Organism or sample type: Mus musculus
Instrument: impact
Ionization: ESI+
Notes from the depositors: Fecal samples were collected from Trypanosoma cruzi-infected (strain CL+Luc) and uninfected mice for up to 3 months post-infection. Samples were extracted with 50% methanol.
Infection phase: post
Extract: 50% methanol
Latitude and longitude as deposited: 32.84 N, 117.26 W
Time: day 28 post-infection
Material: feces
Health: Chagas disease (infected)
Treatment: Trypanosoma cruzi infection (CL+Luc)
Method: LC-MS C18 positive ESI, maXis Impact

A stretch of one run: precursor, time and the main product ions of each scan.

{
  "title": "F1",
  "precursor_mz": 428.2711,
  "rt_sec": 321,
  "m_z": [107.0895, 133.1053, 145.1051, 147.1208, 159.1206, 161.1363, 199.1528, 213.1679, 227.1831, 245.1568, 247.1732, 261.1876, 337.2545, 355.2660, 356.2698, 373.2762, 374.2794, 411.2236],
  "intensity": [5, 5, 7, 8, 9, 8, 5, 8, 5, 7, 10, 6, 6, 100, 28, 22, 6, 15]
}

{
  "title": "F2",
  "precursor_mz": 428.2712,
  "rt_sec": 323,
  "m_z": [145.1056, 147.1211, 159.1208, 161.1367, 199.1525, 213.1678, 227.1832, 245.1569, 247.1727, 261.1876, 337.2546, 355.2660, 356.2696, 357.2727, 373.2766, 393.2124, 411.2233, 412.2261],
  "intensity": [5, 6, 6, 4, 5, 7, 4, 6, 5, 4, 4, 100, 25, 3, 10, 4, 16, 4]
}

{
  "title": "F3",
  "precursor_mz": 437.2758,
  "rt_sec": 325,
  "m_z": [107.0921, 147.1212, 159.1201, 199.1523, 204.1779, 213.1659, 227.1837, 267.2101, 276.1987, 335.1918, 339.2309, 353.2041, 355.2655, 356.2697, 407.1693, 409.1846, 410.1901, 427.1944],
  "intensity": [7, 7, 8, 7, 40, 10, 8, 33, 24, 17, 14, 10, 100, 31, 14, 42, 9, 29]
}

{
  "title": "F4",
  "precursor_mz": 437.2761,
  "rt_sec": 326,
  "m_z": [135.1209, 145.1052, 147.1219, 204.1788, 227.1855, 245.1556, 267.2097, 276.1995, 335.1919, 339.2295, 353.2020, 355.2655, 356.2689, 407.1729, 409.1842, 410.1885, 427.1971, 434.2905],
  "intensity": [12, 9, 12, 36, 12, 10, 41, 32, 27, 21, 24, 100, 39, 13, 39, 15, 27, 15]
}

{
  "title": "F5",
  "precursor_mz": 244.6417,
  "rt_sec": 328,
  "m_z": [81.0749, 95.0895, 97.9725, 105.0741, 107.0898, 119.0898, 131.0897, 145.1057, 157.1048, 169.0731, 170.0818, 183.0908, 196.0974, 203.1040, 206.1174, 215.1242, 224.1283, 233.1329],
  "intensity": [28, 22, 27, 40, 47, 24, 26, 29, 20, 28, 43, 21, 21, 22, 32, 29, 100, 24]
}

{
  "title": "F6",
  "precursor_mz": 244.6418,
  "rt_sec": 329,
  "m_z": [81.0741, 97.9720, 105.0743, 107.0893, 115.9822, 119.0890, 145.1049, 159.1214, 169.0744, 170.0822, 183.0906, 197.1079, 203.0627, 203.1051, 206.1167, 215.1238, 224.1285, 233.1337],
  "intensity": [32, 37, 62, 49, 31, 25, 34, 30, 35, 58, 34, 34, 37, 25, 49, 34, 100, 35]
}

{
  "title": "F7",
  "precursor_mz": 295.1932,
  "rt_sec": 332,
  "m_z": [105.0744, 107.0896, 123.0481, 124.0512, 135.1209, 154.0799, 159.1208, 170.0822, 174.0953, 196.0979, 203.1156, 206.1175, 215.1237, 224.1286, 232.1368, 233.1339, 242.1396, 271.1234],
  "intensity": [12, 18, 100, 10, 10, 15, 13, 22, 23, 14, 30, 21, 20, 78, 11, 42, 19, 9]
}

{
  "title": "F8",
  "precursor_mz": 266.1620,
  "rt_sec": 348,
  "m_z": [105.0741, 107.0902, 115.9825, 145.1045, 147.1193, 159.1204, 169.0736, 170.0820, 177.0893, 190.0971, 193.0409, 196.0981, 206.1193, 215.1231, 224.1278, 225.1352, 233.1337, 242.1384],
  "intensity": [24, 24, 19, 20, 15, 17, 20, 44, 33, 17, 14, 16, 20, 25, 100, 16, 33, 15]
}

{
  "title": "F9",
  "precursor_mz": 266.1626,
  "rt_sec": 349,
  "m_z": [79.0598, 91.0586, 97.9721, 105.0739, 107.0900, 131.0901, 145.1046, 169.0746, 170.0826, 177.0899, 193.0419, 196.0981, 206.1164, 215.1237, 217.0783, 224.1293, 233.1326, 242.1416],
  "intensity": [14, 20, 15, 17, 22, 14, 17, 21, 33, 14, 15, 18, 16, 39, 14, 100, 32, 13]
}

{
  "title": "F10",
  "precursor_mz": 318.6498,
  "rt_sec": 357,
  "m_z": [95.0905, 105.0742, 119.0897, 133.1050, 145.1056, 147.1206, 199.1535, 204.0009, 220.0347, 222.0101, 238.0420, 240.0226, 246.0107, 254.0369, 256.0539, 264.0229, 282.0316, 300.0441],
  "intensity": [12, 12, 12, 11, 25, 23, 12, 32, 16, 62, 22, 24, 14, 13, 27, 36, 100, 16]
}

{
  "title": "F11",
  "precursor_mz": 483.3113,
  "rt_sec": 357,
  "m_z": [95.0900, 149.1010, 151.0804, 203.0586, 209.1184, 299.1436, 317.1803, 333.2440, 335.1915, 336.1971, 353.2027, 354.2112, 408.1891, 409.3482, 467.2107, 478.2169, 481.2961, 483.3091],
  "intensity": [4, 6, 3, 3, 5, 6, 4, 9, 23, 4, 14, 4, 3, 5, 12, 6, 10, 100]
}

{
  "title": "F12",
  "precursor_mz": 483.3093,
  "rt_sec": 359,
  "m_z": [126.0268, 149.0997, 189.1310, 209.1180, 299.1433, 317.1826, 333.2422, 335.1917, 336.1972, 353.2017, 354.2072, 408.1978, 409.3459, 435.2451, 467.2090, 468.2112, 481.2936, 483.3092],
  "intensity": [4, 4, 3, 6, 7, 4, 7, 23, 4, 13, 4, 3, 3, 4, 12, 5, 5, 100]
}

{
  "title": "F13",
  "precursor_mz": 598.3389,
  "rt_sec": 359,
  "m_z": [126.0269, 146.0635, 147.0663, 147.1214, 162.0589, 163.0617, 190.0534, 191.0572, 199.1496, 208.0637, 209.0677, 227.1458, 337.2561, 338.2626, 355.2659, 356.2684, 462.2694, 463.2686],
  "intensity": [5, 51, 5, 6, 100, 10, 66, 10, 5, 87, 8, 6, 23, 7, 87, 29, 21, 9]
}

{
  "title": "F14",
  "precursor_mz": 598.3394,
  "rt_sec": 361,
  "m_z": [126.0250, 146.0644, 162.0591, 163.0630, 190.0536, 191.0556, 199.1537, 208.0639, 209.0667, 213.1685, 319.2465, 337.2547, 338.2624, 355.2655, 356.2692, 423.2543, 462.2703, 463.2735],
  "intensity": [6, 52, 100, 11, 71, 11, 7, 99, 16, 8, 9, 28, 11, 86, 25, 11, 41, 10]
}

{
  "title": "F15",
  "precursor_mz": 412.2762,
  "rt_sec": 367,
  "m_z": [107.0902, 109.1056, 121.1038, 133.1058, 135.1201, 147.1211, 149.1367, 161.1369, 163.1522, 175.1521, 201.1677, 215.1824, 247.1719, 261.1897, 275.2043, 357.2819, 358.2846, 395.2295],
  "intensity": [10, 11, 11, 11, 16, 11, 11, 12, 11, 12, 8, 12, 13, 8, 9, 100, 25, 11]
}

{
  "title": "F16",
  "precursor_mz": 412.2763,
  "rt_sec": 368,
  "m_z": [95.0899, 107.0899, 109.1053, 119.0892, 133.1060, 135.1208, 147.1208, 149.1373, 161.1366, 175.1522, 195.1412, 215.1841, 247.1718, 261.1892, 275.2039, 357.2821, 358.2847, 395.2282],
  "intensity": [8, 9, 10, 8, 10, 13, 11, 10, 11, 8, 9, 16, 12, 9, 8, 100, 25, 9]
}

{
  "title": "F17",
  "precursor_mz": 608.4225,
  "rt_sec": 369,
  "m_z": [195.1414, 215.1829, 221.1571, 247.1728, 275.2045, 339.2710, 357.2817, 358.2855, 359.2884, 403.2706, 413.2386, 431.2487, 432.2519, 447.2434, 449.2596, 450.2631, 467.2701, 468.2732],
  "intensity": [3, 4, 3, 4, 3, 4, 100, 27, 4, 3, 4, 16, 5, 6, 45, 13, 22, 7]
}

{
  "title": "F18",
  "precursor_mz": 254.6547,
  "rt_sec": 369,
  "m_z": [81.0746, 91.0589, 93.0747, 95.0900, 105.0732, 107.0898, 109.1065, 119.0894, 130.0503, 143.0586, 147.1205, 170.0822, 177.0910, 193.0429, 203.0628, 217.0796, 225.1371, 239.0990],
  "intensity": [48, 52, 74, 71, 47, 79, 56, 56, 56, 56, 46, 72, 56, 43, 48, 48, 100, 46]
}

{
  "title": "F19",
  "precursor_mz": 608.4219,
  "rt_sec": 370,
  "m_z": [161.1363, 195.1420, 215.1842, 247.1729, 275.2035, 339.2727, 357.2818, 358.2852, 359.2881, 403.2722, 413.2381, 431.2493, 432.2531, 447.2463, 449.2599, 450.2632, 467.2704, 468.2748],
  "intensity": [3, 3, 4, 3, 4, 4, 100, 27, 3, 3, 3, 16, 4, 5, 45, 14, 23, 7]
}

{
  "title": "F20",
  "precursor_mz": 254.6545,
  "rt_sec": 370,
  "m_z": [91.0586, 93.0749, 95.0902, 97.9733, 105.0745, 107.0894, 109.1048, 119.0898, 123.0438, 143.0583, 144.0664, 170.0832, 177.0891, 184.0962, 197.1053, 198.1161, 217.0804, 225.1365],
  "intensity": [79, 100, 60, 50, 89, 100, 50, 51, 48, 73, 62, 94, 77, 61, 55, 47, 73, 80]
}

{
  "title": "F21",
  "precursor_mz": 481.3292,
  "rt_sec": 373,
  "m_z": [149.1012, 184.0756, 191.1079, 306.2829, 307.2850, 313.2174, 335.1913, 341.2102, 353.2012, 397.2744, 398.2792, 432.2501, 435.2479, 437.2666, 438.2735, 450.2654, 468.2731, 481.3306],
  "intensity": [3, 3, 2, 37, 14, 3, 7, 3, 4, 9, 3, 4, 2, 7, 3, 5, 3, 100]
}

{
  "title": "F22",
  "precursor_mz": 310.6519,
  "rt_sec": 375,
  "m_z": [105.0745, 107.0897, 119.0895, 145.1041, 147.1198, 159.1213, 186.0253, 202.0211, 204.0374, 220.0316, 222.0469, 230.0176, 238.0428, 240.0568, 248.0268, 266.0381, 267.0384, 284.0461],
  "intensity": [11, 7, 8, 11, 8, 8, 14, 20, 12, 19, 25, 15, 40, 26, 49, 100, 13, 18]
}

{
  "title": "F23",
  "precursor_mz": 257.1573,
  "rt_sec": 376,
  "m_z": [93.0743, 95.0897, 105.0742, 107.0897, 109.1055, 130.0504, 144.0663, 147.1221, 170.0816, 177.0900, 178.0973, 184.0976, 197.1054, 203.0643, 204.1137, 207.0589, 217.0784, 225.1364],
  "intensity": [31, 36, 27, 45, 29, 28, 25, 26, 54, 31, 28, 29, 28, 29, 24, 24, 26, 100]
}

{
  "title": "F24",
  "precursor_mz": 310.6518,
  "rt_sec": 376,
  "m_z": [105.0742, 119.0888, 123.0478, 145.1049, 147.1204, 159.1210, 186.0276, 202.0222, 204.0360, 220.0311, 222.0484, 230.0153, 238.0414, 240.0572, 248.0253, 266.0369, 267.0396, 284.0466],
  "intensity": [9, 11, 11, 12, 13, 10, 14, 16, 15, 29, 22, 19, 47, 28, 44, 100, 14, 9]
}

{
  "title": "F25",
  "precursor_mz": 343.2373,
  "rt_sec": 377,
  "m_z": [95.0895, 121.1074, 135.1196, 137.0314, 146.0656, 165.0929, 177.1092, 229.0744, 243.0951, 247.0868, 269.1063, 273.1152, 302.2225, 317.1832, 325.2127, 335.1970, 336.1957, 341.2093],
  "intensity": [61, 28, 51, 25, 24, 37, 30, 25, 30, 39, 27, 27, 44, 34, 47, 100, 32, 30]
}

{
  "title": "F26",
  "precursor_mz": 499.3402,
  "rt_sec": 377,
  "m_z": [123.0481, 126.0256, 184.0773, 187.0375, 195.0054, 333.2434, 355.2256, 357.2800, 433.2859, 461.2910, 461.7954, 462.2927, 479.3075, 480.3130, 496.3084, 497.3225, 497.8024, 499.3406],
  "intensity": [1, 1, 1, 1, 3, 4, 2, 1, 2, 3, 1, 1, 1, 1, 2, 49, 4, 100]
}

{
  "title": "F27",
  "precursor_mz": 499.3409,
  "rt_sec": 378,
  "m_z": [133.1048, 195.0044, 333.2420, 334.2392, 357.2832, 415.2707, 433.2785, 434.2840, 449.2597, 450.2653, 461.2944, 461.7962, 462.2873, 479.3132, 496.3116, 497.3194, 497.8044, 499.3408],
  "intensity": [1, 2, 3, 1, 1, 1, 1, 1, 1, 1, 7, 4, 1, 2, 1, 43, 10, 100]
}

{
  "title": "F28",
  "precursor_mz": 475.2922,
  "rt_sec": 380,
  "m_z": [109.1052, 135.1219, 145.1042, 149.1011, 161.1365, 189.1322, 215.1843, 306.2827, 307.2837, 413.2401, 431.2510, 432.2578, 439.2796, 439.7815, 449.2582, 450.2650, 467.2702, 473.3260],
  "intensity": [16, 13, 10, 43, 10, 14, 10, 94, 20, 24, 69, 15, 39, 17, 100, 22, 35, 22]
}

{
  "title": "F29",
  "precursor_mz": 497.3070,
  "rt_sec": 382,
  "m_z": [104.1102, 126.0278, 131.0748, 184.0773, 333.2420, 335.1839, 367.2223, 411.2542, 431.2534, 449.2661, 450.2568, 461.2961, 461.7907, 462.2938, 479.3179, 494.3475, 495.3110, 497.3141],
  "intensity": [5, 5, 7, 21, 11, 5, 6, 5, 6, 8, 5, 20, 18, 6, 6, 8, 83, 100]
}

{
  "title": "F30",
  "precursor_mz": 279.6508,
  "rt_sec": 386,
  "m_z": [81.0742, 93.0730, 104.1118, 107.0893, 112.9954, 125.0046, 131.0051, 136.9346, 139.0352, 149.0251, 154.9453, 166.0652, 180.9627, 184.0769, 198.9713, 210.9749, 216.9823, 225.1389],
  "intensity": [20, 20, 55, 17, 20, 41, 24, 36, 25, 38, 21, 17, 22, 100, 24, 18, 17, 25]
}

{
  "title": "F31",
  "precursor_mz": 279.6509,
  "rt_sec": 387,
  "m_z": [86.1012, 93.0733, 95.0911, 104.1116, 112.9958, 125.0025, 131.0065, 136.9363, 149.0248, 154.9460, 172.9546, 180.9612, 184.0770, 190.9672, 198.9699, 216.9815, 225.1368, 228.9824],
  "intensity": [34, 19, 19, 57, 26, 25, 25, 28, 34, 30, 20, 33, 100, 23, 48, 37, 27, 23]
}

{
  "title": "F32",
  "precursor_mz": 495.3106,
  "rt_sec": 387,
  "m_z": [104.1122, 109.1032, 123.0494, 135.1212, 147.1192, 165.0469, 184.0777, 222.1311, 327.1983, 333.2427, 335.2115, 355.1881, 411.2505, 413.2349, 449.2622, 461.2859, 493.2899, 495.3110],
  "intensity": [3, 3, 3, 4, 5, 3, 13, 10, 10, 7, 4, 4, 8, 3, 6, 4, 16, 100]
}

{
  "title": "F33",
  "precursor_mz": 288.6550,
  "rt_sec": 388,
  "m_z": [91.0581, 109.1068, 145.1041, 183.0289, 184.0848, 218.0613, 233.0844, 234.0847],
  "intensity": [5, 8, 7, 5, 5, 14, 100, 15]
}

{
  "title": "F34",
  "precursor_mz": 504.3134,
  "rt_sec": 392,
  "m_z": [131.0727, 133.1044, 201.0998, 257.1935, 363.1873, 383.3333, 384.3416, 413.2376, 419.1768, 431.2491, 449.2607, 450.2578, 467.2689, 468.3011, 468.8036, 469.3020, 501.3577, 504.3100],
  "intensity": [9, 8, 8, 15, 10, 16, 9, 10, 9, 26, 67, 21, 37, 39, 23, 8, 19, 100]
}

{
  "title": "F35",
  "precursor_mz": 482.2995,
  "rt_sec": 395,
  "m_z": [117.0942, 131.0737, 174.0962, 201.1005, 230.1216, 307.2854, 308.2985, 309.3012, 369.2011, 397.2679, 437.2755, 446.2870, 446.7901, 447.2880, 463.2864, 479.2736, 480.2903, 482.2961],
  "intensity": [4, 8, 4, 5, 4, 5, 66, 13, 6, 6, 5, 28, 15, 5, 8, 4, 5, 100]
}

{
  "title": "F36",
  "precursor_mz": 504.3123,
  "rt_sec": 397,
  "m_z": [104.1112, 125.0041, 131.0751, 181.0331, 184.0764, 195.0075, 201.0993, 240.1020, 383.3315, 425.2187, 449.2612, 468.2646, 468.3027, 468.8030, 469.3059, 501.3509, 502.3502, 504.3117],
  "intensity": [8, 7, 4, 4, 19, 6, 6, 6, 4, 4, 4, 3, 20, 15, 7, 9, 6, 100]
}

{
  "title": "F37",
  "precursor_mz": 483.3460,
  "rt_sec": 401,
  "m_z": [81.0758, 89.0636, 126.0273, 133.0884, 135.1194, 145.1062, 149.1012, 177.1156, 184.0753, 308.2979, 309.2989, 333.2479, 407.2087, 425.2203, 446.2852, 463.3027, 481.3323, 483.3465],
  "intensity": [1, 1, 1, 3, 1, 1, 1, 1, 2, 5, 2, 2, 1, 1, 1, 1, 14, 100]
}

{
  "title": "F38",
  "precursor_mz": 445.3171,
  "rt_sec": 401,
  "m_z": [109.1039, 121.1054, 133.1027, 135.1209, 149.1000, 150.1030, 151.0788, 161.1369, 165.0948, 166.0985, 175.1170, 189.1305, 190.1330, 203.1461, 227.1812, 425.3416, 426.3499, 445.3159],
  "intensity": [3, 3, 2, 3, 23, 2, 3, 3, 24, 3, 3, 15, 2, 5, 2, 3, 3, 100]
}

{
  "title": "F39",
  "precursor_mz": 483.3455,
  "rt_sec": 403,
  "m_z": [81.0749, 89.0643, 109.1055, 121.1072, 133.0886, 135.1185, 149.1000, 149.1395, 259.1499, 308.2968, 309.3003, 333.2484, 397.2691, 446.2855, 463.2755, 481.2948, 481.3298, 483.3466],
  "intensity": [1, 1, 1, 1, 2, 1, 1, 1, 1, 3, 2, 1, 1, 1, 1, 6, 14, 100]
}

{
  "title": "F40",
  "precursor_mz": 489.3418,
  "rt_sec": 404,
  "m_z": [95.0891, 123.0514, 123.1189, 147.1231, 159.1195, 165.0951, 184.0776, 199.1507, 350.7502, 423.3332, 453.8006, 486.3593, 487.2800, 487.3767, 489.3416],
  "intensity": [2, 2, 1, 2, 2, 2, 3, 2, 1, 1, 2, 2, 2, 13, 100]
}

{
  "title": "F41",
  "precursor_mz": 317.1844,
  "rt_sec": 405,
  "m_z": [95.0891, 105.0737, 109.1062, 119.0190, 131.0046, 133.1049, 149.0144, 156.0428, 167.0260, 259.1246],
  "intensity": [100, 43, 85, 57, 46, 58, 62, 60, 91, 42]
}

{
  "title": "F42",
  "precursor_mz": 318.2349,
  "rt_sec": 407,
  "m_z": [69.0746, 81.0741, 83.0900, 93.0739, 95.0895, 105.0744, 107.0887, 109.1055, 119.0895, 121.1021, 131.0057, 133.1102, 135.1226, 147.0010, 163.1502, 184.0521, 203.0638, 208.0576],
  "intensity": [31, 47, 38, 34, 100, 45, 31, 47, 31, 33, 51, 31, 51, 40, 26, 31, 27, 25]
}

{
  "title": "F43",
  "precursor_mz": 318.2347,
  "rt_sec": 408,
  "m_z": [83.0896, 95.0913, 105.0731, 107.0896, 109.1049, 123.0856, 133.1059, 147.0364, 161.1353, 165.0090, 171.0365, 179.1470, 189.1647],
  "intensity": [50, 100, 44, 65, 89, 53, 52, 68, 55, 61, 56, 63, 51]
}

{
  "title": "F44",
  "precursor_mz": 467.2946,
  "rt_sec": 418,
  "m_z": [149.1011, 155.0123, 189.1326, 292.3009, 293.3092, 310.3135, 331.1769, 411.3617, 431.2791, 438.7895, 439.1905, 447.2608, 465.2993, 467.2925],
  "intensity": [14, 6, 12, 35, 9, 7, 6, 6, 6, 6, 6, 6, 34, 100]
}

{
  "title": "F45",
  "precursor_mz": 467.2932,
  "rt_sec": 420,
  "m_z": [95.0904, 109.1053, 123.0864, 123.1219, 145.1073, 149.0990, 155.0159, 189.1340, 191.1080, 194.1002, 290.1380, 292.3033, 293.3024, 310.3201, 355.2171, 464.2883, 465.3016, 467.2942],
  "intensity": [5, 6, 5, 7, 5, 13, 6, 7, 5, 6, 5, 35, 7, 6, 5, 5, 35, 100]
}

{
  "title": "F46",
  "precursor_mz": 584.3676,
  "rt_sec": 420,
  "m_z": [103.0803, 109.1066, 117.0968, 121.1039, 131.0756, 133.0911, 141.0220, 159.0354, 201.0974, 230.1216, 369.3530, 387.3591, 519.3329, 548.3569, 548.8557, 549.3582, 581.4408, 584.3652],
  "intensity": [3, 1, 2, 2, 11, 2, 3, 3, 1, 4, 3, 1, 2, 27, 18, 7, 1, 100]
}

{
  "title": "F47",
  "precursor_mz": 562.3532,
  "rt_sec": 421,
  "m_z": [103.0798, 117.0951, 131.0743, 133.0881, 135.1222, 146.0649, 201.0999, 230.1195, 241.1960, 259.1405, 367.3387, 385.3509, 386.3509, 526.3438, 526.8451, 527.3437, 527.8481, 562.3528],
  "intensity": [2, 2, 14, 2, 2, 2, 2, 3, 2, 3, 6, 3, 2, 31, 19, 8, 2, 100]
}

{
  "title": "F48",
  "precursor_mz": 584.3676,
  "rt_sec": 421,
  "m_z": [89.0653, 103.0798, 117.0935, 131.0747, 133.0911, 141.0222, 175.1556, 177.0450, 230.1203, 259.1386, 369.3532, 548.3547, 548.8059, 548.8585, 549.3596, 549.8655, 581.4355, 584.3675],
  "intensity": [1, 2, 1, 10, 3, 4, 1, 1, 3, 1, 3, 27, 2, 15, 5, 2, 2, 100]
}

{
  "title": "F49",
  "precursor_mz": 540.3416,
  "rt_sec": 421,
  "m_z": [89.0647, 103.0787, 117.0955, 131.0741, 132.0791, 133.0912, 194.1099, 201.1023, 230.1213, 259.1470, 371.2320, 442.4872, 504.3309, 504.8307, 505.3289, 505.8419, 538.4306, 540.3411],
  "intensity": [2, 3, 3, 10, 2, 2, 2, 3, 2, 2, 2, 2, 36, 19, 6, 2, 2, 100]
}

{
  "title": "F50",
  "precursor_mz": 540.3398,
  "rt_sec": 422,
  "m_z": [89.0619, 103.0807, 117.0948, 131.0732, 133.0879, 189.1154, 201.1005, 230.1212, 259.1417, 288.1620, 313.2065, 504.3287, 504.8318, 505.3346, 505.8431, 525.4076, 538.4416, 540.3398],
  "intensity": [1, 2, 1, 8, 2, 1, 3, 3, 1, 1, 2, 31, 14, 7, 3, 1, 1, 100]
}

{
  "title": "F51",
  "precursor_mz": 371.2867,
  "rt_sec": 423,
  "m_z": [81.0755, 95.0901, 98.9788, 107.0883, 109.1061, 121.1059, 134.9999, 147.1231, 149.1368, 159.1217, 161.1363, 163.1524, 201.1668, 209.0011, 215.1797, 229.1964, 355.2632, 369.3506],
  "intensity": [43, 100, 87, 52, 46, 69, 35, 41, 31, 39, 47, 34, 50, 45, 32, 54, 36, 36]
}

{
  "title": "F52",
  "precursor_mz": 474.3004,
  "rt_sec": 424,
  "m_z": [95.0913, 117.0953, 121.1067, 131.0737, 137.1003, 139.0262, 152.0367, 165.0928, 184.0099, 194.1095, 201.0138, 201.0979, 230.1181, 337.2091, 438.2897, 438.7939, 439.2892, 474.3008],
  "intensity": [3, 2, 3, 5, 2, 5, 3, 7, 2, 3, 5, 3, 5, 3, 38, 20, 9, 100]
}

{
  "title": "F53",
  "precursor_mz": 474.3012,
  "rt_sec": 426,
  "m_z": [109.1044, 131.0751, 139.0271, 165.0944, 174.0923, 181.0864, 194.1105, 201.0099, 201.1011, 203.1110, 230.1196, 259.1417, 319.1949, 438.2470, 438.2905, 438.7956, 439.2941, 474.3011],
  "intensity": [3, 5, 3, 8, 2, 4, 2, 4, 5, 2, 3, 3, 2, 3, 37, 21, 6, 100]
}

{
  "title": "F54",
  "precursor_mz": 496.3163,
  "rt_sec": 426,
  "m_z": [86.1004, 87.0486, 107.0904, 117.0950, 123.1191, 124.0450, 131.0752, 133.0900, 165.0887, 201.1011, 217.1259, 433.2699, 460.3030, 460.8086, 461.3046, 493.2875, 494.2966, 496.3138],
  "intensity": [4, 4, 4, 4, 3, 16, 8, 4, 4, 5, 4, 4, 31, 16, 4, 5, 4, 100]
}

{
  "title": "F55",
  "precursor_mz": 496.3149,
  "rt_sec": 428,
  "m_z": [109.1050, 116.0754, 117.0976, 124.0437, 131.0761, 184.0788, 259.1398, 333.2394, 413.3038, 447.2893, 460.3040, 460.8011, 461.3148, 480.3214, 493.3313, 494.3413, 496.3120],
  "intensity": [3, 5, 3, 3, 4, 4, 3, 4, 3, 3, 8, 7, 3, 3, 5, 4, 100]
}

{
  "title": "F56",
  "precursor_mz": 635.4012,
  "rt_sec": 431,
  "m_z": [103.0804, 117.0966, 131.0744, 132.0781, 133.0898, 165.0943, 189.1146, 233.1789, 317.1996, 599.3899, 599.8936, 600.3917, 600.8997, 632.3889, 632.4522, 633.3555, 633.4515, 635.4009],
  "intensity": [3, 2, 16, 3, 2, 1, 3, 2, 1, 26, 22, 8, 2, 2, 2, 2, 2, 100]
}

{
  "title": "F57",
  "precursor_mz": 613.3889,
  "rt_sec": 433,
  "m_z": [103.0790, 117.0943, 131.0742, 137.0647, 177.0941, 230.1191, 247.1564, 259.1441, 327.1810, 439.3611, 441.3371, 577.3755, 577.8768, 578.3805, 578.8763, 610.3782, 611.3558, 613.3884],
  "intensity": [3, 1, 14, 1, 2, 3, 1, 2, 1, 2, 5, 24, 15, 8, 1, 1, 2, 100]
}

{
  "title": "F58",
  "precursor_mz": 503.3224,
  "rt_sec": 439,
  "m_z": [131.0747, 147.1187, 201.0988, 230.1241, 259.1393, 327.1755, 389.2534, 451.2720, 461.2726, 467.2402, 467.3115, 467.8123, 468.3120, 468.8134, 469.2939, 500.3810, 501.3514, 503.3214],
  "intensity": [7, 1, 2, 2, 2, 2, 3, 1, 1, 2, 47, 26, 8, 2, 1, 4, 6, 100]
}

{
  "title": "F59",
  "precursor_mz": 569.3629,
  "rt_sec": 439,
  "m_z": [103.0416, 117.0963, 131.0736, 157.1073, 165.0957, 175.1369, 313.1935, 331.2180, 361.1792, 419.2333, 477.2715, 533.3505, 533.8527, 534.3483, 535.3211, 540.3551, 540.8646, 569.3615],
  "intensity": [2, 2, 2, 1, 2, 1, 1, 1, 1, 1, 1, 5, 4, 1, 1, 1, 2, 100]
}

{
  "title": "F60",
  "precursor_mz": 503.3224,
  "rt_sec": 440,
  "m_z": [91.0569, 103.0782, 117.0946, 131.0738, 175.1369, 185.1056, 331.2097, 436.2521, 447.2927, 461.2715, 467.3119, 467.8118, 468.3118, 468.8182, 500.3684, 501.3116, 501.3561, 503.3221],
  "intensity": [1, 1, 2, 10, 1, 1, 2, 1, 2, 1, 49, 25, 11, 3, 2, 2, 5, 100]
}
